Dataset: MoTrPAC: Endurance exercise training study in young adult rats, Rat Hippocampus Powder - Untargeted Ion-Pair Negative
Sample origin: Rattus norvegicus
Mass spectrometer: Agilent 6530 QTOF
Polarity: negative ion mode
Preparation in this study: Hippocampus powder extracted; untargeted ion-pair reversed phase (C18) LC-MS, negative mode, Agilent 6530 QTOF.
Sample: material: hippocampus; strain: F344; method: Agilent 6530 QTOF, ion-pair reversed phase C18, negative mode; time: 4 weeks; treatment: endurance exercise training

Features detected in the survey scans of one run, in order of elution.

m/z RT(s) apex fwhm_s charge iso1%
951.143 597 1.1e3 11 - -
1088.003 598 4.6e3 5 1 35
1120.030 598 3.0e3 5 1 41
530.007 598 2.8e3 8 - -
1142.011 598 2.6e3 4 1 50
1022.952 598 2.4e3 5 - -
869.050 598 2.3e3 12 - -
612.011 598 1.6e3 10 - -
831.963 598 1.5e3 12 - -
1054.978 598 1.3e3 4 - -
825.948 598 1.3e3 7 - -
893.897 598 1.2e3 6 - -
1109.986 599 5.0e3 5 - -
1175.037 599 4.4e3 6 1 36
1197.018 599 4.0e3 5 1 32
818.011 599 3.1e3 6 - -
682.956 599 2.0e3 6 - -
1131.970 599 2.0e3 5 - -
642.964 599 1.9e3 5 - -
670.962 599 1.7e3 9 - -
918.996 599 1.5e3 8 - -
690.984 599 1.4e3 4 - -
831.970 599 1.4e3 10 - -
673.970 599 1.2e3 11 - -
704.940 599 1.1e3 4 - -
978.935 599 1.1e3 4 1 66
891.897 599 1.1e3 7 - -
802.016 600 3.0e3 6 1 31
674.988 600 2.4e3 4 - -
898.015 600 2.2e3 9 - -
791.972 600 1.6e3 6 - -
1102.020 600 1.4e3 4 - -
714.982 600 1.4e3 6 - -
1163.989 600 1.4e3 5 - -
1069.993 600 1.3e3 4 - -
353.004 600 1.3e3 4 - -
1112.010 600 1.2e3 7 - -
912.986 600 1.1e3 10 - -
662.012 601 2.9e3 5 1 36
513.005 601 1.4e3 6 - -
552.996 601 1.3e3 7 - -
823.996 601 1.1e3 6 - -
405.029 602 4.1e3 6 1 22
674.081 602 1.6e3 9 - -
683.995 602 1.5e3 9 - -
485.102 602 1.5e3 13 - -
683.214 602 1.2e3 6 - -
518.086 603 2.0e3 9 - -
611.145 604 4.2e3 24 - -
662.156 604 2.3e3 6 - -
532.981 604 2.0e3 19 - -
604.106 604 1.8e3 5 - -
633.126 605 1.5e3 12 - -
761.581 606 1.4e3 30 - -
605.109 606 1.3e3 7 - -
720.144 607 2.5e3 8 1 46
612.146 607 1.5e3 11 - -
916.211 607 1.5e3 7 - -
493.107 607 1.3e3 6 - -
803.840 608 1.5e3 14 - -
360.087 610 1.8e3 5 - -
338.990 612 3.4e3 7 - -
1062.943 612 2.9e3 5 - -
867.966 612 2.4e3 8 1 26
766.111 612 1.9e3 7 - -
1084.925 612 1.3e3 6 - -
1127.996 612 1.3e3 6 - -
912.194 612 1.2e3 6 1 42
934.179 612 1.1e3 6 - -
572.202 612 1.1e3 8 - -
782.014 612 1.1e3 7 - -
404.131 613 5.0e3 6 1 33
722.948 613 3.7e3 6 - -
1040.961 613 3.1e3 6 - -
1018.982 613 2.2e3 4 - -
845.985 613 2.0e3 8 - -
744.933 613 2.0e3 6 - -
744.126 613 1.7e3 8 1 44
360.971 613 1.6e3 10 - -
390.116 614 1.7e3 8 - -
426.113 614 1.7e3 6 - -
124.985 614 1.6e3 9 - -
889.947 614 1.5e3 8 - -
689.022 614 1.2e3 5 - -
861.980 614 1.1e3 8 - -
762.169 615 2.1e3 7 1 29
1080.183 615 1.2e3 5 - -
527.971 616 2.4e3 16 1 28
726.171 616 2.1e3 6 1 45
784.063 616 1.8e3 4 - -
299.068 616 1.8e3 6 - -
217.065 617 4.6e3 5 - -
435.138 617 2.5e3 5 - -
762.085 617 1.5e3 5 - -
387.023 617 1.3e3 14 - -
463.075 617 1.3e3 4 - -
689.158 617 1.1e3 6 - -
302.043 618 3.0e3 5 - -
444.070 618 2.6e3 5 1 20
457.121 618 2.0e3 5 - -
381.072 618 1.3e3 7 - -
466.049 618 1.2e3 6 - -
909.378 620 3.2e3 7 1 60
130.944 621 1.4e3 12 - -
734.159 621 1.2e3 19 - -
890.288 622 1.2e3 7 1 50
872.130 622 1.2e3 7 - -
717.085 622 2.6e3 6 - -
572.218 622 2.3e3 6 1 36
432.025 622 2.0e3 5 - -
774.074 622 1.8e3 5 - -
854.041 622 1.7e3 7 1 34
59.015 622 1.7e3 16 - -
796.055 622 1.6e3 3 - -
1059.148 622 1.4e3 4 - -
853.161 622 1.2e3 6 - -
712.111 622 1.2e3 7 1 65
1065.146 622 1.1e3 8 - -
517.003 622 1.1e3 7 - -
913.157 622 1.1e3 9 - -
410.043 623 4.7e3 7 - -
848.056 623 4.5e3 7 1 26
752.095 623 3.5e3 7 1 41
963.195 623 3.3e3 5 1 35
643.079 623 2.5e3 7 1 21
637.122 623 2.2e3 7 - -
1043.158 623 2.0e3 7 - -
689.090 623 1.9e3 6 1 28
683.166 623 1.9e3 9 1 38
1037.150 623 1.6e3 6 - -
1196.109 623 1.5e3 10 1 51
771.098 623 1.5e3 6 - -
985.177 623 1.5e3 5 - -
667.105 624 4.9e3 6 1 29
289.068 624 4.6e3 5 - -
933.245 624 4.1e3 4 1 31
749.114 624 4.1e3 5 1 32
1075.186 624 3.9e3 5 - -
1056.184 624 3.9e3 6 1 44
941.212 624 3.8e3 5 1 37
128.036 624 3.8e3 5 - -
146.046 624 3.4e3 5 - -
1174.126 624 3.2e3 6 1 53
665.063 624 3.1e3 8 1 37
730.113 624 3.0e3 7 1 40
1015.162 624 2.9e3 7 1 40
1188.441 624 2.5e3 5 1 53
1097.168 624 1.9e3 6 - -
1100.149 624 1.9e3 6 1 40
226.035 624 1.8e3 6 - -
809.034 624 1.7e3 7 - -
95.254 624 1.6e3 7 - -
338.990 624 1.5e3 7 - -
840.388 624 1.5e3 5 - -
1094.156 624 1.5e3 6 - -
550.109 624 1.3e3 6 - -
1072.176 624 1.2e3 6 1 73
69.994 624 1.2e3 9 - -
423.037 624 1.2e3 5 - -
969.148 624 1.1e3 6 - -
97.450 624 1.1e3 6 - -
1158.133 625 4.9e3 6 1 42
949.212 625 4.7e3 5 1 40
650.146 625 4.7e3 7 - -
96.010 625 4.0e3 4 - -
991.135 625 3.6e3 6 1 27
68.245 625 3.4e3 6 - -
68.163 625 3.2e3 7 - -
1180.114 625 3.0e3 6 1 55
727.130 625 2.9e3 7 1 49
68.329 625 2.7e3 5 - -
976.218 625 2.1e3 6 - -
1166.459 625 1.9e3 5 1 44
407.068 625 1.7e3 7 - -
401.057 625 1.6e3 5 - -
862.369 625 1.5e3 7 - -
182.045 625 1.5e3 7 - -
429.051 625 1.4e3 7 - -
67.997 625 1.4e3 6 - -
655.154 625 1.4e3 4 - -
1053.200 625 1.3e3 5 - -
998.202 625 1.3e3 6 - -
768.089 625 1.2e3 7 - -
95.160 625 1.2e3 5 - -
666.141 625 1.1e3 6 - -
69.910 625 1.1e3 6 - -
68.079 626 2.8e3 7 - -
790.169 626 2.5e3 5 1 30
823.151 626 1.8e3 5 - -
68.413 626 1.6e3 7 - -
70.079 626 1.4e3 7 - -
1035.158 627 1.1e3 5 - -
1013.176 628 2.2e3 6 1 46
1136.191 629 3.0e3 5 - -
709.089 630 2.7e3 7 - -
191.019 630 2.6e3 6 - -
854.084 630 2.6e3 6 - -
237.007 630 1.8e3 5 - -
743.025 630 1.4e3 10 - -
985.060 630 1.2e3 6 - -
